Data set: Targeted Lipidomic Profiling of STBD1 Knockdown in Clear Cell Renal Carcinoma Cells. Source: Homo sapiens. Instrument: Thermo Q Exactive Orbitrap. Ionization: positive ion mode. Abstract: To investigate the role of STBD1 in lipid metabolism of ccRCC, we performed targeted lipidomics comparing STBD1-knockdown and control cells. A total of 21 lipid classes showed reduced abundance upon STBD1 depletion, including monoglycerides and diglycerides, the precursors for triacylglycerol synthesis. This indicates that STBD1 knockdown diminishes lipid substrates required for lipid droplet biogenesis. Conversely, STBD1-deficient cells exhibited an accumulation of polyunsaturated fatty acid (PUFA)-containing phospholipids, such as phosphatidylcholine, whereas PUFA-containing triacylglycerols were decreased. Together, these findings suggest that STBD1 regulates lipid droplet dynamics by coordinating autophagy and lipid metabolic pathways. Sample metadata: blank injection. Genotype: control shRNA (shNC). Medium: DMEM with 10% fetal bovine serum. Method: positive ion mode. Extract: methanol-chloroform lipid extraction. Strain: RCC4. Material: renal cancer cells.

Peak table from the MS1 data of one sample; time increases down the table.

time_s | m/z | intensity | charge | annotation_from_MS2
758 | 577.517 | 5.6e5 | 1 |
763 | 619.528 | 8.4e6 | 1 |
763 | 624.629 | 2.3e6 | 1 |
763 | 1216.067 | 7.8e5 | 1 |
763 | 635.502 | 5.0e5 | 1 |
765 | 647.459 | 1.5e7 | 1 |
768 | 645.544 | 1.6e6 | 1 |
769 | 815.701 | 9.4e5 | 1 | C47H96N2O6P+
778 | 670.611 | 6.8e6 | 1 |
778 | 630.619 | 3.0e6 | 1 | Cer 42:2;O2, C42H81NO3 [M+H-H2O]+
778 | 648.629 | 2.6e6 | 1 | Cer 42:2;O2, C42H81NO3 [M+H]+
778 | 860.696 | 5.8e5 | 1 |
782 | 834.680 | 1.8e7 | 1 |
782 | 812.698 | 7.4e6 | 1 | HexCer 42:1;O2, C48H93NO8 [M+H]+
782 | 794.687 | 3.2e6 | 1 |
782 | 644.595 | 2.6e6 | 1 |
782 | 604.603 | 1.4e6 | 1 |
782 | 622.614 | 1.1e6 | 1 | Cer 40:1;O2, C40H79NO3 [M+H]+
782 | 632.633 | 8.7e5 | 1 |
782 | 850.655 | 6.6e5 | 1 |
782 | 1646.371 | 6.5e5 | 1 |
782 | 650.642 | 5.4e5 | 1 |
784 | 789.804 | 5.5e5 | 1 |
790 | 670.611 | 1.5e6 | 1 |
790 | 648.630 | 5.7e5 | 1 |
790 | 630.619 | 5.6e5 | 1 |
792 | 906.260 | 1.6e7 | 1 |
792 | 947.286 | 5.5e5 | 1 |
794 | 933.271 | 2.6e6 | 1 |
797 | 565.640 | 5.2e6 | 1 |
800 | 672.627 | 1.3e6 | 1 |
800 | 650.645 | 1.2e6 | 1 |
803 | 836.696 | 2.6e6 | 1 |
803 | 814.714 | 1.4e6 | 1 |
803 | 624.630 | 6.0e5 | 1 |
803 | 646.612 | 5.9e5 | 1 |
813 | 658.612 | 5.6e5 | 1 | C41H81NNaO3+
824 | 605.549 | 5.0e5 | 1 |
825 | 647.559 | 3.3e6 | 1 |
830 | 482.954 | 3.8e6 | 2 |
837 | 980.279 | 1.5e7 | 1 |
837 | 1008.290 | 2.1e6 | 1 |
837 | 1007.289 | 2.1e6 | - |
837 | 1022.306 | 5.8e5 | 1 |
837 | 1021.305 | 5.4e5 | - |
838 | 698.642 | 5.2e5 | 1 |
841 | 862.711 | 5.8e5 | 1 |
843 | 672.626 | 8.5e6 | 1 |
843 | 632.634 | 4.2e6 | 1 |
843 | 650.645 | 4.2e6 | 1 | Cer 42:1;O2, C42H83NO3 [M+H]+
843 | 830.664 | 9.0e5 | 1 |
843 | 1322.265 | 6.1e5 | 1 |
863 | 674.643 | 1.6e6 | 1 |
863 | 652.661 | 1.4e6 | 1 |
876 | 1054.298 | 1.4e7 | 1 |
876 | 1081.308 | 1.8e6 | 1 |
876 | 1095.324 | 5.3e5 | 1 |
898 | 533.527 | 3.6e6 | 1 |
904 | 1128.317 | 1.2e7 | 1 |
904 | 1156.328 | 1.7e6 | 1 |
904 | 1155.327 | 1.3e6 | - |
904 | 1170.343 | 5.6e5 | 1 |
904 | 1169.343 | 4.7e5 | - |
906 | 747.806 | 7.1e5 | 1 |
924 | 550.593 | 9.7e5 | 1 |
926 | 885.673 | 2.3e6 | 1 |
926 | 880.718 | 1.9e6 | 1 |
926 | 863.691 | 1.2e6 | 1 |
927 | 1202.336 | 8.7e6 | 1 |
927 | 1229.346 | 8.2e5 | 1 |
942 | 561.558 | 1.4e6 | 1 |
942 | 775.838 | 7.4e5 | 1 |
944 | 1276.355 | 7.4e6 | 1 |
944 | 1303.365 | 5.6e5 | 1 |
955 | 768.708 | 7.9e5 | 1 |
955 | 773.663 | 6.4e5 | 1 |
956 | 794.723 | 1.3e6 | 1 |
956 | 799.679 | 9.7e5 | 1 |
956 | 820.739 | 8.1e5 | 1 | TG 48:2, C51H94O6 [M+NH4]+
958 | 1350.374 | 5.1e6 | 1 |
958 | 825.694 | 6.7e5 | 1 | C51H94O6 [M+Na]+
958 | 1380.385 | 4.7e5 | 1 |
959 | 846.755 | 5.1e5 | 1 | TG 50:3, C53H96O6 [M+NH4]+
964 | 872.770 | 6.7e5 | 1 |
966 | 922.786 | 6.5e5 | 1 |
966 | 603.535 | 5.9e5 | 1 | C39H71O4+
969 | 803.869 | 5.5e6 | 1 |
969 | 1424.392 | 3.2e6 | 1 |
974 | 924.802 | 1.2e6 | 1 | TG 56:6, C59H102O6 [M+NH4]+
974 | 898.785 | 8.8e5 | 1 |
974 | 929.757 | 6.8e5 | - |
975 | 902.742 | 8.8e5 | 1 |
975 | 950.817 | 5.0e5 | 1 | TG 58:7, C61H104O6 [M+NH4]+
977 | 829.798 | 2.8e8 | 1 |
977 | 834.753 | 2.7e7 | 1 |
977 | 828.792 | 2.2e7 | - |
977 | 570.547 | 2.1e7 | 1 |
977 | 822.754 | 1.1e7 | 1 | TG 48:1, C51H96O6 [M+NH4]+
977 | 523.472 | 7.6e6 | 1 |
977 | 796.739 | 5.3e6 | 1 | TG 46:0, C49H94O6 [M+NH4]+
